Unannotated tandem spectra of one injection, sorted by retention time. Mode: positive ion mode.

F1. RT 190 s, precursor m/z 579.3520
strong (>30%): 89.054 124.078 133.083 146.090 155.099 177.112 577.341
medium (5-30%): 80.049 102.065 178.112 199.128 243.150 265.163 315.105

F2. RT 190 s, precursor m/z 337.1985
strong (>30%): 337.197
medium (5-30%): 335.178 335.223
weak (<5%): 123.119 137.094 157.078 167.101 168.064 180.079 277.161 317.163 319.161 319.188 335.108

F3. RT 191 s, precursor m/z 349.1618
strong (>30%): 349.162
medium (5-30%): 107.084 207.103 347.149 347.183
weak (<5%): 109.054 145.106 166.105 176.077 194.079 225.079 253.035 316.048 347.262

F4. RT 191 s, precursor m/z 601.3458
strong (>30%): 89.055 133.085 144.076 177.108 188.104 191.069 594.342 598.364 599.217 599.328
medium (5-30%): 134.083 179.080 386.125 476.009

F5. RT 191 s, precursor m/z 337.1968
strong (>30%): 337.201
medium (5-30%): 335.147 335.185
weak (<5%): 123.070 147.112 209.116 240.130 256.066 265.152 279.163 283.029 298.931 319.190 328.935

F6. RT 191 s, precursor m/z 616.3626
strong (>30%): 133.082 167.069 177.112 199.125 232.131 285.208 287.944 331.961 455.989 475.998 613.351 613.996 614.034 614.350

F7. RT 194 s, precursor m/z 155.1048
strong (>30%): 95.082 155.104
medium (5-30%): 79.047 85.024 99.078 101.055 109.097 110.101 113.055 113.962 119.081 126.061 137.089 153.028

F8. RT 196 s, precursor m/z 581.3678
strong (>30%): 579.346 581.366
medium (5-30%): 80.049 87.038 133.081 232.127 251.165 267.162 283.158 367.152 421.261 465.279 570.307 578.343

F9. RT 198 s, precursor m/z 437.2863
strong (>30%): 435.234 435.266 437.287
medium (5-30%): 179.069 249.107 361.199 368.682 378.197 417.213
weak (<5%): 149.059 152.085 197.080 320.184 377.232

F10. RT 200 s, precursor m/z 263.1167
strong (>30%): 261.109 263.117
weak (<5%): 106.034 131.085 139.035 158.070 167.070 176.126 219.135 221.033 235.064 241.104 242.103 256.087

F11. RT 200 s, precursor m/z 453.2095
strong (>30%): 451.268 453.210
medium (5-30%): 225.106 253.019 261.108 265.108 285.017 335.181 349.198 393.231 394.219 433.257 450.257
weak (<5%): 287.166

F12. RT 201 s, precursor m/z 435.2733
strong (>30%): 435.271
medium (5-30%): 319.148 433.235
weak (<5%): 149.058 153.087 165.047 183.100 227.126 231.116 233.076 261.119 377.185 397.201 401.217

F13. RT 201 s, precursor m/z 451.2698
strong (>30%): 449.249 451.268
medium (5-30%): 265.147 333.163 335.181 336.185 393.230 449.298
weak (<5%): 150.094 151.076 223.131 261.114 287.116 433.258

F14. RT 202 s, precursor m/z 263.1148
strong (>30%): 261.109
medium (5-30%): 263.115

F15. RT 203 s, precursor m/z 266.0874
strong (>30%): 105.029 253.015
medium (5-30%): 106.035 108.046 127.112 156.108 163.073 180.972 182.975 200.990 229.002 235.005 236.007 249.144

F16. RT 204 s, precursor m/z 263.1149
strong (>30%): 261.109
medium (5-30%): 263.113
weak (<5%): 105.031 219.171

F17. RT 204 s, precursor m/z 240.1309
strong (>30%): 163.074
medium (5-30%): 105.030 164.077

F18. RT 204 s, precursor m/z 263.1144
strong (>30%): 261.110 263.115
weak (<5%): 105.027 233.095

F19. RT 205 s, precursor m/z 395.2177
strong (>30%): 85.035 185.125 395.217
medium (5-30%): 109.098 127.108 142.119 163.074 193.085 237.044 267.128 377.223 378.245 393.191 393.221

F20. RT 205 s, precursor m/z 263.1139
strong (>30%): 261.111 263.116

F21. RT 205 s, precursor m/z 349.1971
strong (>30%): 349.199
medium (5-30%): 258.101 291.157 305.170 347.161
weak (<5%): 101.060 209.023 246.037 262.158 264.184 271.140 330.055 333.196 347.097

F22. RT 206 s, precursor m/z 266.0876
strong (>30%): 105.029 163.074 253.015
medium (5-30%): 95.042 117.088 126.087 157.044 182.973 187.011 196.951 200.981 207.027 212.979 235.004

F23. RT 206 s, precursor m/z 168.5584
strong (>30%): 105.029 157.049
medium (5-30%): 106.032 114.035 131.001 133.017 146.975 154.054 166.057
weak (<5%): 107.035 117.087 148.052 149.005 155.067

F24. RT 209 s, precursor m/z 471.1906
strong (>30%): 259.094 261.108 471.189
medium (5-30%): 227.059 233.080 245.074 245.139 262.117 263.079 301.090 334.115 455.238 468.265 469.236

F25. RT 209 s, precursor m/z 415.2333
strong (>30%): 125.091 227.124 415.238
medium (5-30%): 171.101 175.110 189.111 217.081 224.095 225.119 235.091 235.131 295.145 351.082 397.227

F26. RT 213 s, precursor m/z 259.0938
strong (>30%): 259.094

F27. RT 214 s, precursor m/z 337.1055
strong (>30%): 337.106
medium (5-30%): 335.182 335.222
weak (<5%): 123.078 141.054 142.976 163.073 241.108 242.106 247.099 250.942 269.137 311.054 335.144

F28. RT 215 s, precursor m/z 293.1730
strong (>30%): 293.174
medium (5-30%): 93.065 95.083 113.056 123.038 147.077 151.075 159.075 165.091 177.089 183.096 220.174 235.126 277.192

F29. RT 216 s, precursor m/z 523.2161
strong (>30%): 463.197 521.312 521.345 523.220
medium (5-30%): 99.076 137.097 295.154 337.220 343.148 403.180 464.197 507.363 520.323 521.249

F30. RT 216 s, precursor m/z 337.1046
strong (>30%): 337.105
medium (5-30%): 335.182
weak (<5%): 135.119 147.103 157.045 161.091 185.090 196.147 217.112 222.151 231.061 251.126 287.093 317.944

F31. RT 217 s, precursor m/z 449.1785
strong (>30%): 449.178
medium (5-30%): 333.093 447.242
weak (<5%): 133.052 185.110 193.121 227.128 241.144 245.140 259.154 386.103 411.235 429.235 430.253

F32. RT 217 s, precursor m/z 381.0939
strong (>30%): 233.077 381.094
medium (5-30%): 121.024 123.079 125.088 183.129 237.072 286.117 344.019 345.206 346.065 379.182 379.204 379.251

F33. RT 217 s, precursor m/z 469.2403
strong (>30%): 261.107 467.222 467.252 469.244
medium (5-30%): 123.040 127.068 135.071 197.080 233.079 291.200 358.117 451.260 466.248 467.309

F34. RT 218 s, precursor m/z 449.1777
strong (>30%): 449.178
medium (5-30%): 333.098 447.235 447.273
weak (<5%): 133.060 185.114 233.081 241.144 334.090 411.242 413.254 429.246 430.227 446.284

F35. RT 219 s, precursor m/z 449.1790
strong (>30%): 149.059 449.179
medium (5-30%): 89.057 105.031 149.023 150.062 193.084 349.197 447.237
weak (<5%): 191.104 193.049 217.150 222.111 225.146

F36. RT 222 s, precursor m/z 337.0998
strong (>30%): 337.104
medium (5-30%): 335.179 335.219
weak (<5%): 95.050 111.077 127.105 133.098 151.109 249.152 251.208 270.116 281.090 285.188 329.148

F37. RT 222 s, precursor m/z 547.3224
strong (>30%): 175.103 213.113 245.139 335.181 337.106 341.191 355.219 373.223 401.216 529.301 545.232 545.277 545.309 545.349

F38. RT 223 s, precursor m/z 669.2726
strong (>30%): 669.274
medium (5-30%): 337.102 549.226 609.253 610.251 667.340
weak (<5%): 97.060 169.103 227.122 353.103 550.227 666.414 667.255 667.404

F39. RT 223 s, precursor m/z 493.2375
strong (>30%): 493.242
medium (5-30%): 490.329 491.273
weak (<5%): 209.135 211.136 228.144 233.149 249.106 261.107 332.172 428.234 455.250 475.340 482.795

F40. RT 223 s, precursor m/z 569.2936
strong (>30%): 566.377 569.289
medium (5-30%): 140.080 205.121 227.128 280.208 353.090 363.214 407.159 410.229 473.093 497.301 566.327 567.313

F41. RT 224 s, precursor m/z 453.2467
strong (>30%): 451.266 453.248
medium (5-30%): 185.096 201.121 205.158 227.128 259.164 277.194 322.969 349.196 372.026 402.249 408.141 437.262

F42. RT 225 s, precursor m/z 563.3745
strong (>30%): 561.339 563.367
medium (5-30%): 353.099 547.327
weak (<5%): 95.078 321.168 335.173 363.207 447.279 465.686 505.313 508.291 529.301 545.298

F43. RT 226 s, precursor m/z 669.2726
strong (>30%): 669.274
medium (5-30%): 337.105 429.194 489.207 609.244 610.258
weak (<5%): 227.139 335.224 353.095 367.113 490.215 549.231 666.397 667.331

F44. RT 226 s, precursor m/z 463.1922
strong (>30%): 463.197
medium (5-30%): 461.215 461.249 461.285
weak (<5%): 131.076 141.130 148.044 157.988 193.158 209.132 233.083 288.117 361.194 443.259

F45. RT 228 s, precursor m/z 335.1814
strong (>30%): 335.184
medium (5-30%): 135.079 151.152 153.141 187.007 223.168 247.083 248.104 251.003 257.172 279.230 291.168 333.167 333.203

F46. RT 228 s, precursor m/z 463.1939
strong (>30%): 463.193
medium (5-30%): 461.266 461.280
weak (<5%): 127.109 183.094 227.163 243.079 249.108 313.108 347.109 405.219 442.319 443.338 460.325

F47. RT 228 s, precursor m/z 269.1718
strong (>30%): 113.954 121.099 131.955 149.130 155.002 163.087 198.107 205.189 220.047 223.125 247.026 251.170 252.966 267.157

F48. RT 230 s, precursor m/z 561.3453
strong (>30%): 227.126 355.210 373.226 401.217 543.316 561.344
medium (5-30%): 125.094 157.085 171.099 189.110 369.227 387.238 525.307 559.319

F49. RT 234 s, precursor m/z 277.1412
strong (>30%): 277.142
medium (5-30%): 97.060 111.078 137.091 190.086 197.116 205.082 223.027 236.130 275.282
weak (<5%): 121.065 169.103 243.224 254.157

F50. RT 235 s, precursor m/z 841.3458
strong (>30%): 841.345
medium (5-30%): 781.329 782.327
weak (<5%): 83.045 308.194 605.281 661.278 662.278 721.303 722.308 726.469 838.451 839.331 839.442

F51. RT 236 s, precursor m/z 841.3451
strong (>30%): 841.344
medium (5-30%): 721.307 781.325 782.326
weak (<5%): 279.180 339.195 399.210 481.232 661.286 722.301 783.305 837.452 839.381 839.439

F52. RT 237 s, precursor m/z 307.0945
strong (>30%): 307.094
medium (5-30%): 123.079 177.013 189.096 189.116 221.003 227.132 239.091 245.070 263.081 263.119 291.193 305.152 305.176

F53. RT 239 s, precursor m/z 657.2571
strong (>30%): 227.128 469.155 657.257
medium (5-30%): 261.042 317.065 412.109 413.124 468.149 470.159 471.265 654.338 655.272 655.330 655.367

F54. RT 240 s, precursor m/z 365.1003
strong (>30%): 365.099
medium (5-30%): 211.094 363.181
weak (<5%): 129.090 147.116 164.096 170.058 180.990 183.090 220.100 238.043 258.049 308.171 363.214

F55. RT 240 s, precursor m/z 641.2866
strong (>30%): 639.342 641.288
medium (5-30%): 143.103 227.129 245.071 250.117 329.128 400.246 453.181 454.178 471.195 483.247 623.335 639.277

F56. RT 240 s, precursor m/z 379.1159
strong (>30%): 379.117
medium (5-30%): 101.057 133.092 149.058 155.103 179.109 207.071 209.123 231.074 231.132 235.117 279.074 281.121 377.229

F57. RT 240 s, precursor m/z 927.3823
strong (>30%): 927.381
medium (5-30%): 867.366
weak (<5%): 308.141 366.215 747.312 807.329 808.354 827.296 868.365 869.371 910.321 912.051 925.434 925.503

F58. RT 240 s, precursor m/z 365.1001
strong (>30%): 365.099
medium (5-30%): 143.101 171.124 180.987 182.070 199.005 221.157 237.055 261.147 303.228 307.139 363.218
weak (<5%): 175.129 317.167

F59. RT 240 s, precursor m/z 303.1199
strong (>30%): 303.122
medium (5-30%): 97.117 137.047 199.062 218.086 222.087 231.217 237.107 257.155 262.109 286.866 290.167 295.173 301.181

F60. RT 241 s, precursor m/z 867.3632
strong (>30%): 867.364
medium (5-30%): 281.137 366.215 561.055 657.336 703.364 807.348 808.344 863.482 865.415 865.486
weak (<5%): 419.205 469.193 773.358

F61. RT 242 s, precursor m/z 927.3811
strong (>30%): 927.382
medium (5-30%): 867.360 868.370
weak (<5%): 305.190 365.216 425.233 438.206 627.287 687.301 747.329 778.542 807.349 808.348 869.352

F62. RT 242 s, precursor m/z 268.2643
strong (>30%): 268.264
medium (5-30%): 113.091 123.081 134.054 135.083 145.063 157.049 174.065 200.057 207.112 210.190 221.117 249.148 252.202

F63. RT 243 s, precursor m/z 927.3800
strong (>30%): 927.382
medium (5-30%): 867.359 868.360
weak (<5%): 183.108 305.189 365.212 425.235 567.255 627.288 747.317 748.321 807.343 808.343 869.362

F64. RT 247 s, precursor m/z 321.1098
strong (>30%): 321.110
medium (5-30%): 127.046 151.071 154.807 161.125 176.080 201.154 215.099 217.070 222.754 282.057 284.146 319.144 319.185

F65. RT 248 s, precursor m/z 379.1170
strong (>30%): 379.117
medium (5-30%): 257.079 377.225
weak (<5%): 202.171 209.154 235.130 281.160 284.031 287.157 297.103 306.133 333.122 363.272 377.188

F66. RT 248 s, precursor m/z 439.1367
strong (>30%): 439.134
medium (5-30%): 125.092 130.997 133.098 140.028 211.107 223.172 247.030 271.191 350.179 391.295 403.285 423.234 437.240

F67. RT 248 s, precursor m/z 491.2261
strong (>30%): 491.223
medium (5-30%): 97.059 109.089 173.094 213.082 271.120 335.189 345.220 355.152 389.178 487.784 488.333 489.281 489.315

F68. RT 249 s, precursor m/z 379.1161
strong (>30%): 379.116
medium (5-30%): 111.076 147.119 199.151 211.065 223.116 237.108 261.107 271.073 341.201 358.280 364.216 377.235 377.318

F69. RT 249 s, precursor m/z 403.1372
strong (>30%): 149.057
medium (5-30%): 129.015 149.026 150.061 163.077 211.934 229.941 259.154 277.142 287.102 300.163 305.192 375.109 401.223

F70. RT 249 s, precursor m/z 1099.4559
strong (>30%): 1099.455
medium (5-30%): 1039.437
weak (<5%): 232.125 234.140 417.249 478.257 555.289 799.363 800.358 859.377 871.377 919.380 979.419 1040.432

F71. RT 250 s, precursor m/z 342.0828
strong (>30%): 105.030 149.057 283.026
medium (5-30%): 106.034 150.061 238.999 265.014 281.031 284.029 285.029 342.082
weak (<5%): 220.990 267.016 340.113

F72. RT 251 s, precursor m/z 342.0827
strong (>30%): 105.030 149.057 283.026
medium (5-30%): 106.034 150.061 238.999 265.015 267.016 281.031 284.029 285.028 342.082
weak (<5%): 212.984 220.988

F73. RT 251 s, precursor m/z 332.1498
strong (>30%): 149.058
medium (5-30%): 105.030 150.061

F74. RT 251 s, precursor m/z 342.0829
strong (>30%): 105.030 149.058 283.026
medium (5-30%): 106.033 150.062 239.000 265.015 281.030 284.030 285.030 342.082
weak (<5%): 182.974 212.984 267.015

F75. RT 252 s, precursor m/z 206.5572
strong (>30%): 105.030 197.011
medium (5-30%): 81.024 106.033 133.067 151.072 160.987 179.012 181.975 186.036 194.971 195.050 196.014 198.016

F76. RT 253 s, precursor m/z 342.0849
strong (>30%): 105.029 149.057 283.027
medium (5-30%): 106.035 150.061 163.072 212.981 238.997 265.016 285.028 340.116 342.084
weak (<5%): 237.005 284.023

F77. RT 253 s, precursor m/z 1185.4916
strong (>30%): 1185.492
medium (5-30%): 1125.486
weak (<5%): 428.322 825.371 863.362 945.398 1005.429 1006.420 1065.445 1066.452 1125.414 1126.466 1127.483 1182.543

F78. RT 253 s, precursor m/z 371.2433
strong (>30%): 371.241
medium (5-30%): 97.100 102.028 125.094 127.112 149.058 164.148 171.102 183.139 189.103 279.238 324.030 367.119 369.288

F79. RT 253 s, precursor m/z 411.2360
strong (>30%): 411.236
medium (5-30%): 149.056 163.076 178.166 187.057 191.102 209.117 231.143 263.193 271.072 363.674 367.120 402.705 409.195

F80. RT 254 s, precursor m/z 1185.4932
strong (>30%): 1185.490
medium (5-30%): 1125.464
weak (<5%): 245.133 337.106 564.314 885.385 886.432 945.409 946.463 1007.450 1065.454 1066.464 1126.483 1127.489

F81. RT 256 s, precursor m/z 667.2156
strong (>30%): 337.105
medium (5-30%): 338.108 339.252 353.101
weak (<5%): 233.079 337.236 339.110 354.103

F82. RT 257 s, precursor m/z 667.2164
strong (>30%): 337.105
medium (5-30%): 338.107 353.101
weak (<5%): 233.074 335.222 337.237 339.113

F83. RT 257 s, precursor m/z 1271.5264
strong (>30%): 1271.530
medium (5-30%): 1211.513 1212.503
weak (<5%): 351.221 614.757 971.406 1031.448 1091.467 1151.490 1152.505 1153.484 1212.431 1213.513 1214.564

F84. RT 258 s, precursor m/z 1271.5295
strong (>30%): 1271.525
weak (<5%): 911.396 961.294 971.416 1031.447 1091.473 1093.461 1151.475 1152.473 1153.500 1205.386 1211.504 1212.514 1213.535

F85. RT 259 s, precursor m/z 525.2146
strong (>30%): 525.211
medium (5-30%): 261.108 305.101
weak (<5%): 125.090 147.113 167.069 227.131 250.188 251.124 287.089 409.120 507.332 523.281 523.327

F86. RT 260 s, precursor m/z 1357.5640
strong (>30%): 1357.563
weak (<5%): 257.148 315.155 799.666 1096.839 1178.516 1237.530 1238.544 1239.510 1297.555 1298.536 1299.559 1300.459 1306.238

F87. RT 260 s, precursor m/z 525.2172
strong (>30%): 109.096 251.133 305.104 403.177 409.122 523.270 523.320
medium (5-30%): 127.112 182.087 291.132 313.124 364.218 370.693 523.227

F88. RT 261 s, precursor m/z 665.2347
strong (>30%): 337.105 351.120
medium (5-30%): 338.112 352.125
weak (<5%): 663.422

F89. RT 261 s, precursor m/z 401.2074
strong (>30%): 401.206
medium (5-30%): 83.084 115.954 133.971 163.070 219.042 228.117 241.150 245.051 345.158 348.181 377.008 399.087 399.266

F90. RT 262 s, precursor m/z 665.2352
strong (>30%): 337.107 351.121
medium (5-30%): 338.107 352.124
weak (<5%): 335.125 351.206 353.126 662.313 663.325 663.409

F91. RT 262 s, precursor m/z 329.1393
strong (>30%): 119.045 149.057 163.072
medium (5-30%): 150.059 164.076 327.168 327.345
weak (<5%): 85.041 120.051 127.143 137.127 149.029 231.051 316.668

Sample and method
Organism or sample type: Homo sapiens
Mass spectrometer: maXis
Material: skin
Clinical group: healthy
Study: DrugMetabolism
